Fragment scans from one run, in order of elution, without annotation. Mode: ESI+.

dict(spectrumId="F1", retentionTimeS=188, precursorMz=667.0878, peak_mz=[162.964,269.125,296.032,298.012,311.954,316.940,331.955,351.965,355.170,393.968,415.997,455.924,485.180,592.957,622.025,623.034,638.180,639.041], abundance=[9,13,8,8,12,10,13,12,9,9,8,9,11,9,100,23,13,13])

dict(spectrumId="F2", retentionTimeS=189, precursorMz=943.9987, peak_mz=[225.090,251.007,368.715,391.047,407.007,564.962,579.775,599.007,634.209,685.981,747.063,750.914,752.832,802.995,826.813,849.536,911.476,943.993], abundance=[11,9,7,17,13,15,10,11,4,4,4,10,14,9,12,11,7,100])

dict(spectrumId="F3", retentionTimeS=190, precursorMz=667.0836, peak_mz=[165.102,173.974,197.046,207.099,249.863,252.900,268.995,322.050,340.095,356.991,362.721,413.972,455.972,475.990,533.880,540.028,622.026,623.035], abundance=[17,11,13,17,18,16,14,12,11,10,12,15,11,21,11,16,100,28])

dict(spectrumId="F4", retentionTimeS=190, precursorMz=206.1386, peak_mz=[111.079,128.952,170.121,187.071,206.135], abundance=[10,13,13,7,100])

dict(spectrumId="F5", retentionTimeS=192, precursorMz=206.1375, peak_mz=[159.009,206.137], abundance=[23,100])

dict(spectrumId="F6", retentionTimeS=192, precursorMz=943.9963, peak_mz=[248.235,390.972,414.138,456.831,498.920,502.378,570.026,602.729,651.802,654.215,677.984,695.095,703.002,727.125,791.095,823.848,939.453,943.999], abundance=[15,10,19,11,13,14,12,8,11,11,10,8,12,8,8,9,10,100])

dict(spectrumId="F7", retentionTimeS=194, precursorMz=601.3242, peak_mz=[116.071,195.114,212.108,258.893,285.156,297.196,333.688,339.986,365.833,399.237,472.251,489.290,492.282,535.271,539.181,543.298,569.306,591.827], abundance=[100,18,21,18,21,26,16,16,16,19,49,16,19,18,18,23,17,21])

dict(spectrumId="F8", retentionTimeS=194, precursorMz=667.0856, peak_mz=[212.911,227.933,228.115,295.192,351.954,352.898,354.930,464.445,514.516,540.013,551.860,552.355,581.794,601.715,611.200,621.959,622.029,623.998], abundance=[9,13,12,13,13,8,9,14,20,15,11,12,8,10,11,10,100,11])

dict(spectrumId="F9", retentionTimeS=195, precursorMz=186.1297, peak_mz=[84.962,128.088,128.937,142.087,147.092,151.104,163.115,168.105,184.038,186.132], abundance=[25,38,27,31,28,41,85,28,27,100])

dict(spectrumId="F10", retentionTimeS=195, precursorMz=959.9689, peak_mz=[209.074,228.130,298.972,341.996,376.957,463.253,492.916,519.072,591.868,676.838,680.919,706.662,706.755,811.241,826.975,957.948,958.029,959.965], abundance=[36,16,18,24,20,35,24,21,25,18,32,18,15,14,13,12,22,100])

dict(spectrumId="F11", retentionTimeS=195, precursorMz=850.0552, peak_mz=[239.166,289.937,324.923,337.950,339.930,406.015,451.950,459.104,500.786,597.817,676.028,700.806,733.061,746.357,808.002,808.985,809.997,850.067], abundance=[9,9,12,13,10,10,11,14,10,12,10,13,11,12,100,11,16,21])

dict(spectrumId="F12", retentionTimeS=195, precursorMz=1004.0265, peak_mz=[80.048,183.137,255.160,281.206,400.860,483.046,524.026,559.179,562.079,639.845,673.404,741.740,750.254,821.380,937.718,943.986,945.002,945.038], abundance=[32,21,28,27,29,18,38,19,18,21,20,28,26,17,32,100,20,31])

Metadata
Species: Homo sapiens
MS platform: maXis
Preparation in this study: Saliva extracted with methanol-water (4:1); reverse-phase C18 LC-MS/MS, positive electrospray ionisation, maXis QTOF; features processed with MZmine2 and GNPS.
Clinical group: healthy, caries free
Dentition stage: Mixed
Extract: methanol-water (4:1)
Material: saliva
Method: C18 reverse phase, ESI positive, maXis
Title: Children Saliva
